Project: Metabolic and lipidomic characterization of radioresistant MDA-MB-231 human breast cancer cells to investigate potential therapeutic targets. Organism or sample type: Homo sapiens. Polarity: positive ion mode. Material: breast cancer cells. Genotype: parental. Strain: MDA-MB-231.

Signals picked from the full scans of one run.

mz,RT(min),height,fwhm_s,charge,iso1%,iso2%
830.7,0.69,1.8e4,4,-,-,-
894.5,0.69,1.7e4,1,-,-,-
795.5,0.69,2.7e4,2,-,-,-
815.0,0.69,2.6e4,14,-,-,-
684.1,0.69,1.8e4,3,-,-,-
1061.7,0.69,1.8e4,2,-,-,-
824.6,0.69,1.8e4,2,-,-,-
1041.0,0.69,1.7e4,5,1,103,-
562.6,0.69,3.0e4,2,-,-,-
810.6,0.69,2.6e4,7,-,-,-
986.4,0.69,2.3e4,6,-,-,-
944.2,0.69,2.2e4,1,-,-,-
641.0,0.69,2.0e4,5,-,-,-
1070.6,0.69,1.6e4,3,-,-,-
733.5,0.70,3.5e4,5,1,70,-
808.5,0.70,2.6e4,9,-,-,-
795.9,0.70,2.1e4,7,-,-,-
809.9,0.70,2.0e4,4,-,-,-
843.4,0.70,2.0e4,1,-,-,-
822.4,0.70,1.8e4,3,-,-,-
776.4,0.70,1.8e4,4,-,-,-
704.6,0.70,1.8e4,4,-,-,-
793.8,0.70,1.8e4,7,-,-,-
750.4,0.70,1.7e4,6,-,-,-
624.8,0.70,1.7e4,7,-,-,-
768.5,0.70,3.0e4,5,1,55,-
1014.5,0.70,2.9e4,4,-,-,-
782.3,0.70,2.7e4,1,-,-,-
642.7,0.70,2.1e4,3,-,-,-
1044.5,0.70,1.8e4,6,-,-,-
826.4,0.70,1.7e4,3,-,-,-
561.2,0.70,1.6e4,4,-,-,-
576.1,0.70,2.2e4,3,-,-,-
777.7,0.70,1.8e4,2,-,-,-
776.8,0.70,1.6e4,9,-,-,-
1036.1,0.70,2.7e4,12,-,-,-
810.2,0.70,1.7e4,1,-,-,-
835.3,0.70,1.7e4,3,-,-,-
815.9,0.71,2.0e4,3,-,-,-
685.1,0.71,1.8e4,8,-,-,-
792.1,0.71,1.7e4,4,-,-,-
507.3,0.71,3.1e4,1,-,-,-
610.0,0.71,2.9e4,9,-,-,-
834.9,0.71,2.4e4,1,-,-,-
798.4,0.71,2.1e4,4,-,-,-
810.8,0.71,1.8e4,2,-,-,-
626.2,0.71,1.6e4,9,-,-,-
746.8,0.71,2.7e4,1,-,-,-
1039.0,0.71,2.1e4,7,-,-,-
595.1,0.71,3.2e4,2,-,-,-
611.4,0.71,2.0e4,1,-,-,-
703.1,0.71,1.8e4,9,-,-,-
718.1,0.71,1.8e4,2,-,-,-
917.0,0.71,1.7e4,1,1,65,-
754.5,0.71,2.2e4,13,-,-,-
718.8,0.71,2.0e4,2,-,-,-
1031.6,0.71,1.9e4,3,-,-,-
1055.3,0.71,1.8e4,2,1,83,-
1038.3,0.71,1.8e4,4,-,-,-
564.2,0.72,3.2e4,14,-,-,-
784.2,0.72,2.8e4,2,-,-,-
611.2,0.72,2.6e4,2,-,-,-
770.5,0.72,1.8e4,6,-,-,-
627.6,0.72,1.6e4,4,-,-,-
783.7,0.72,2.4e4,10,-,-,-
815.0,0.72,2.2e4,4,-,-,-
806.5,0.72,2.0e4,6,1,76,-
774.2,0.72,1.8e4,3,-,-,-
746.3,0.72,1.8e4,1,-,-,-
718.5,0.72,2.9e4,8,-,-,-
896.8,0.72,2.5e4,2,-,-,-
721.4,0.72,2.0e4,4,-,-,-
1042.0,0.72,1.9e4,4,-,-,-
679.8,0.72,1.9e4,5,-,-,-
823.9,0.72,1.7e4,2,-,-,-
799.6,0.72,2.2e4,3,-,-,-
1168.3,0.72,2.1e4,3,-,-,-
835.7,0.72,1.8e4,4,-,-,-
894.9,0.72,1.7e4,3,-,-,-
1044.9,0.72,1.7e4,2,-,-,-
720.0,0.72,2.5e4,2,-,-,-
593.0,0.72,2.2e4,16,-,-,-
833.5,0.72,2.1e4,4,-,-,-
704.4,0.73,2.2e4,6,-,-,-
814.4,0.73,2.1e4,3,-,-,-
575.7,0.73,1.9e4,9,-,-,-
810.5,0.73,2.5e4,1,-,-,-
795.6,0.73,2.4e4,7,-,-,-
985.7,0.73,2.1e4,1,-,-,-
1034.2,0.73,2.0e4,8,-,-,-
1008.5,0.73,1.9e4,2,-,-,-
596.8,0.73,1.8e4,3,-,-,-
735.6,0.73,1.8e4,4,-,-,-
1033.2,0.73,1.8e4,2,-,-,-
1015.4,0.73,1.7e4,1,1,98,-
686.3,0.73,2.4e4,3,1,62,-
600.7,0.73,1.9e4,5,-,-,-
834.1,0.73,1.8e4,10,-,-,-
750.4,0.73,1.7e4,4,-,-,-
578.6,0.73,3.2e4,4,-,-,-
585.1,0.73,2.9e4,8,-,-,-
718.5,0.73,2.8e4,5,-,-,-
747.5,0.73,2.4e4,7,-,-,-
780.5,0.73,1.9e4,5,-,-,-
1013.8,0.73,3.6e4,2,-,-,-
759.4,0.73,3.3e4,6,-,-,-
782.8,0.73,2.8e4,1,-,-,-
808.7,0.73,2.6e4,2,1,76,-
600.7,0.73,2.0e4,9,-,-,-
960.1,0.73,1.8e4,3,-,-,-
704.9,0.73,1.8e4,3,-,-,-
812.7,0.74,2.0e4,7,-,-,-
522.2,0.74,1.7e4,5,-,-,-
746.7,0.74,2.6e4,2,-,-,-
610.1,0.74,2.4e4,12,-,-,-
595.9,0.74,2.2e4,12,-,-,-
613.0,0.74,1.8e4,2,-,-,-
565.0,0.74,1.7e4,10,-,-,-
684.2,0.74,1.9e4,1,-,-,-
632.7,0.74,1.7e4,2,-,-,-
1070.9,0.74,1.7e4,2,-,-,-
816.2,0.74,2.7e4,3,-,-,-
508.6,0.74,2.5e4,8,-,-,-
677.1,0.74,1.9e4,6,-,-,-
1073.2,0.74,1.8e4,1,-,-,-
821.6,0.74,1.7e4,4,-,-,-
611.6,0.74,1.7e4,1,-,-,-
826.4,0.74,1.7e4,3,-,-,-
676.3,0.74,1.6e4,2,-,-,-
810.6,0.74,2.7e4,4,-,-,-
706.5,0.74,2.6e4,7,-,-,-
833.1,0.74,2.2e4,6,-,-,-
1038.0,0.74,1.7e4,1,-,-,-
808.6,0.75,2.9e4,4,-,-,-
985.5,0.75,2.5e4,1,-,-,-
746.2,0.75,2.2e4,1,-,-,-
1169.0,0.75,2.1e4,6,-,-,-
585.3,0.75,2.6e4,2,-,-,-
816.6,0.75,2.4e4,2,-,-,-
832.8,0.75,2.2e4,3,-,-,-
775.4,0.75,2.0e4,7,-,-,-
608.1,0.75,2.0e4,2,-,-,-
832.4,0.75,1.9e4,6,-,-,-
532.1,0.75,3.4e4,4,-,-,-
627.2,0.75,2.0e4,3,-,-,-
595.9,0.75,1.9e4,4,-,-,-
775.6,0.75,1.7e4,5,-,-,-
642.2,0.75,1.7e4,8,-,-,-
641.2,0.75,1.6e4,2,-,-,-
720.7,0.75,2.9e4,1,-,-,-
792.4,0.75,2.7e4,2,-,-,-
576.4,0.75,2.4e4,6,-,-,-
747.9,0.75,1.8e4,3,1,54,-
773.6,0.75,1.7e4,5,-,-,-
805.0,0.75,2.7e4,4,-,-,-
671.4,0.75,2.3e4,4,-,-,-
1170.3,0.75,1.9e4,2,-,-,-
806.5,0.75,1.9e4,7,-,-,-
721.4,0.76,3.4e4,0,-,-,-
609.0,0.76,2.7e4,9,-,-,-
719.8,0.76,2.6e4,1,-,-,-
611.9,0.76,2.2e4,9,-,-,-
522.9,0.76,1.8e4,5,-,-,-
1033.1,0.76,1.8e4,10,-,-,-
821.8,0.76,1.7e4,5,-,-,-
1020.0,0.76,1.6e4,2,-,-,-
532.1,0.76,2.8e4,2,-,-,-
809.4,0.76,2.4e4,14,-,-,-
782.9,0.76,2.2e4,3,-,-,-
1040.5,0.76,2.0e4,3,1,70,-
735.4,0.76,1.7e4,2,-,-,-
813.5,0.76,2.7e4,5,-,-,-
577.4,0.76,2.6e4,5,-,-,-
811.6,0.76,2.0e4,9,-,-,-
596.2,0.76,1.9e4,5,-,-,-
537.3,0.76,1.9e4,6,-,-,-
680.0,0.76,1.8e4,3,-,-,-
798.0,0.76,1.8e4,4,-,-,-
730.6,0.76,1.7e4,2,-,-,-
811.0,0.76,1.7e4,2,-,-,-
594.8,0.76,3.6e4,5,-,-,-
790.2,0.76,3.5e4,4,-,-,-
817.0,0.76,3.0e4,5,-,-,-
768.3,0.76,2.8e4,5,-,-,-
794.5,0.76,1.9e4,4,-,-,-
820.4,0.76,3.4e4,3,-,-,-
612.1,0.76,1.9e4,9,-,-,-
776.3,0.76,1.8e4,2,-,-,-
893.9,0.76,1.8e4,4,-,-,-
721.3,0.77,2.2e4,4,-,-,-
825.1,0.77,1.9e4,6,-,-,-
1032.8,0.77,1.9e4,4,-,-,-
625.2,0.77,1.7e4,2,-,-,-
836.1,0.77,1.7e4,4,-,-,-
1071.3,0.77,1.9e4,6,-,-,-
1059.6,0.77,1.8e4,2,-,-,-
983.4,0.77,1.7e4,2,-,-,-
584.7,0.77,1.7e4,5,-,-,-
733.5,0.77,3.6e4,4,-,-,-
896.8,0.77,2.3e4,4,-,-,-
564.5,0.77,2.1e4,2,-,-,-
897.1,0.77,1.8e4,5,-,-,-
1040.5,0.77,1.7e4,11,-,-,-
718.5,0.77,3.4e4,2,-,-,-
1014.4,0.77,2.8e4,3,-,-,-
592.9,0.77,2.7e4,6,-,-,-
798.7,0.77,2.4e4,16,-,-,-
799.8,0.77,2.1e4,4,-,-,-
687.2,0.77,1.9e4,4,-,-,-
986.0,0.77,1.8e4,5,-,-,-
790.9,0.77,1.7e4,2,-,-,-
826.0,0.77,1.7e4,7,-,-,-
642.5,0.77,1.7e4,1,-,-,-
563.8,0.77,2.2e4,4,-,-,-
686.2,0.77,2.2e4,5,-,-,-
1037.7,0.77,2.1e4,4,1,80,-
522.7,0.77,2.0e4,5,1,51,-
1042.3,0.78,2.1e4,4,-,-,-
1169.1,0.78,1.7e4,4,-,-,-
1014.7,0.78,1.7e4,1,-,-,-
594.6,0.78,3.0e4,1,-,-,-
815.9,0.78,2.0e4,3,-,-,-
707.5,0.78,1.9e4,9,-,-,-
776.3,0.78,1.8e4,4,-,-,-
734.7,0.78,2.7e4,1,-,-,-
805.2,0.78,2.6e4,5,-,-,-
832.6,0.78,2.3e4,4,-,-,-
822.6,0.78,2.3e4,10,-,-,-
675.7,0.78,2.2e4,1,-,-,-
833.8,0.78,2.2e4,2,-,-,-
778.2,0.78,2.0e4,3,-,-,-
579.7,0.78,1.9e4,8,-,-,-
718.8,0.78,1.9e4,1,-,-,-
550.7,0.78,1.7e4,1,-,-,-
608.6,0.78,3.1e4,13,-,-,-
611.2,0.78,2.7e4,3,1,57,-
748.5,0.78,2.5e4,7,-,-,-
783.8,0.78,2.5e4,4,-,-,-
783.4,0.78,2.4e4,8,-,-,-
744.4,0.78,2.2e4,7,-,-,-
676.4,0.78,2.0e4,1,-,-,-
685.3,0.78,1.9e4,1,-,-,-
1045.4,0.78,1.8e4,1,-,-,-
1071.8,0.78,1.7e4,4,1,93,-
1038.2,0.78,1.7e4,1,-,-,-
671.8,0.78,1.6e4,3,-,-,-
1036.3,0.79,3.1e4,3,-,-,-
1008.6,0.79,2.2e4,6,-,-,-
504.6,0.79,1.8e4,7,-,-,-
790.2,0.79,2.6e4,3,1,64,-
624.8,0.79,2.1e4,7,-,-,-
1036.7,0.79,2.6e4,18,-,-,-
733.9,0.79,2.1e4,4,-,-,-
627.0,0.79,1.9e4,14,-,-,-
1070.8,0.79,1.8e4,3,-,-,-
768.6,0.79,2.4e4,2,1,76,-
821.2,0.79,2.2e4,7,-,-,-
831.7,0.79,2.1e4,4,-,-,-
944.9,0.79,2.0e4,1,-,-,-
774.3,0.79,2.0e4,3,-,-,-
612.9,0.79,1.7e4,6,-,-,-
897.9,0.79,1.7e4,4,-,-,-
1015.1,0.79,1.6e4,5,-,-,-
595.1,0.79,3.3e4,6,-,-,-
815.6,0.79,2.0e4,1,-,-,-
772.4,0.79,2.0e4,4,-,-,-
756.6,0.79,1.9e4,2,1,72,-
816.3,0.80,3.1e4,2,-,-,-
799.9,0.80,2.3e4,1,-,-,-
747.5,0.80,2.2e4,7,-,-,-
986.4,0.80,2.1e4,3,-,-,-
831.9,0.80,2.0e4,9,-,-,-
805.9,0.80,1.9e4,5,-,-,-
1033.3,0.80,1.9e4,2,-,-,-
782.6,0.80,2.9e4,4,-,-,-
532.2,0.80,2.8e4,4,-,-,-
823.0,0.80,2.8e4,13,1,73,-
703.5,0.80,2.3e4,10,-,-,-
835.2,0.80,2.0e4,8,-,-,-
1008.0,0.80,1.9e4,4,-,-,-
1169.4,0.80,1.7e4,6,-,-,-
816.9,0.80,2.8e4,19,-,-,-
718.4,0.80,2.8e4,4,-,-,-
1037.4,0.80,2.5e4,1,-,-,-
1034.4,0.80,2.1e4,5,-,-,-
593.6,0.80,1.7e4,4,-,-,-
734.7,0.80,3.3e4,1,-,-,-
706.5,0.80,2.8e4,6,1,61,-
834.5,0.80,2.4e4,5,1,53,-
600.8,0.80,1.7e4,6,-,-,-
814.9,0.80,2.8e4,3,-,-,-
1015.4,0.80,2.3e4,3,-,-,-
782.2,0.80,2.0e4,1,-,-,-
586.1,0.80,2.0e4,4,-,-,-
1168.2,0.81,2.3e4,8,-,-,-
625.0,0.81,1.9e4,7,-,-,-
768.7,0.81,2.3e4,1,-,-,-
1041.3,0.81,2.0e4,2,-,-,-
1086.3,0.81,1.8e4,1,-,-,-
730.5,0.81,1.8e4,7,-,-,-
563.6,0.81,2.8e4,1,-,-,-
562.7,0.81,2.7e4,1,-,-,-
832.8,0.81,2.3e4,15,-,-,-
832.2,0.81,2.2e4,3,-,-,-
894.6,0.81,1.8e4,3,-,-,-
1008.3,0.81,1.7e4,3,-,-,-
1014.2,0.81,3.0e4,6,-,-,-
816.6,0.81,3.0e4,4,-,-,-
774.5,0.81,2.9e4,2,-,-,-
671.2,0.81,2.1e4,3,-,-,-
810.1,0.81,2.0e4,2,-,-,-
825.3,0.81,1.9e4,4,-,-,-
613.0,0.81,1.7e4,5,-,-,-
705.3,0.81,1.7e4,8,-,-,-
532.2,0.81,2.8e4,4,-,-,-
564.1,0.81,2.6e4,6,-,-,-
812.6,0.81,2.1e4,5,-,-,-
797.5,0.81,1.9e4,4,-,-,-
794.5,0.81,1.9e4,3,-,-,-
1071.9,0.81,1.8e4,4,-,-,-
595.8,0.81,1.7e4,1,-,-,-
817.7,0.82,3.5e4,5,-,-,-
783.1,0.82,2.8e4,5,-,-,-
772.8,0.82,2.0e4,13,-,-,-
585.8,0.82,1.7e4,1,-,-,-
734.6,0.82,3.6e4,8,-,-,-
943.9,0.82,1.8e4,13,-,-,-
614.9,0.82,1.6e4,14,-,-,-
578.9,0.82,3.4e4,7,-,-,-
782.6,0.82,3.1e4,2,-,-,-
758.0,0.82,2.6e4,3,-,-,-
718.5,0.82,2.5e4,4,-,-,-
1037.1,0.82,2.5e4,8,-,-,-
535.2,0.82,1.9e4,2,-,-,-
593.5,0.82,1.8e4,1,-,-,-
820.6,0.82,3.0e4,9,-,-,-
610.6,0.82,2.6e4,5,-,-,-
1168.5,0.82,2.4e4,10,1,61,-
809.5,0.82,2.4e4,11,-,-,-
774.8,0.82,2.3e4,7,-,-,-
744.5,0.82,2.2e4,7,-,-,-
754.5,0.82,2.2e4,5,-,-,-
680.1,0.82,2.1e4,4,-,-,-
684.0,0.82,2.0e4,8,-,-,-
641.5,0.82,1.8e4,10,-,-,-
531.8,0.82,2.3e4,3,-,-,-
1032.8,0.82,2.1e4,1,-,-,-
833.7,0.82,1.9e4,4,-,-,-
703.8,0.82,1.9e4,6,-,-,-
594.6,0.83,3.4e4,3,-,-,-
820.9,0.83,2.4e4,6,-,-,-
822.6,0.83,2.1e4,2,-,-,-
668.2,0.83,2.0e4,2,-,-,-
608.2,0.83,1.8e4,4,-,-,-
836.8,0.83,1.6e4,2,-,-,-
810.5,0.83,3.0e4,7,-,-,-
809.8,0.83,2.4e4,2,-,-,-
598.3,0.83,1.9e4,7,-,-,-
584.5,0.83,1.8e4,5,-,-,-
986.1,0.83,1.8e4,6,-,-,-
806.1,0.83,1.7e4,8,-,-,-
1168.7,0.83,1.7e4,1,-,-,-
895.6,0.83,2.9e4,12,-,-,-
809.2,0.83,2.3e4,2,-,-,-
796.7,0.83,2.3e4,3,-,-,-
721.7,0.83,2.1e4,5,-,-,-
985.4,0.83,2.4e4,4,-,-,-
796.4,0.83,2.4e4,3,-,-,-
747.5,0.83,2.3e4,6,-,-,-
792.7,0.83,1.9e4,17,-,-,-
626.3,0.83,1.8e4,6,-,-,-
704.5,0.83,2.2e4,7,1,55,-
796.7,0.83,2.0e4,3,-,-,-
1040.3,0.83,1.9e4,6,-,-,-
684.0,0.83,1.8e4,5,-,-,-
1015.3,0.83,1.8e4,7,-,-,-
537.1,0.83,1.7e4,2,-,-,-
575.8,0.83,1.7e4,8,-,-,-
707.6,0.83,1.7e4,4,-,-,-
835.9,0.83,1.6e4,3,-,-,-
584.9,0.84,2.7e4,4,-,-,-
800.2,0.84,2.6e4,1,-,-,-
822.3,0.84,2.3e4,5,-,-,-
762.9,0.84,2.2e4,2,-,-,-
706.7,0.84,2.1e4,2,-,-,-
806.5,0.84,1.9e4,11,-,-,-
797.9,0.84,1.8e4,3,-,-,-
561.3,0.84,1.8e4,3,-,-,-
841.3,0.84,1.6e4,3,-,-,-
733.5,0.84,3.3e4,3,-,-,-
734.8,0.84,3.0e4,1,-,-,-
895.9,0.84,2.6e4,3,-,-,-
824.8,0.84,2.4e4,10,-,-,-
704.4,0.84,2.2e4,5,-,-,-
608.9,0.84,2.1e4,1,-,-,-
794.5,0.84,1.9e4,3,-,-,-
1039.6,0.84,1.7e4,8,-,-,-
533.2,0.84,1.6e4,2,-,-,-
734.5,0.84,3.4e4,2,1,48,-
733.3,0.84,2.4e4,1,-,-,-
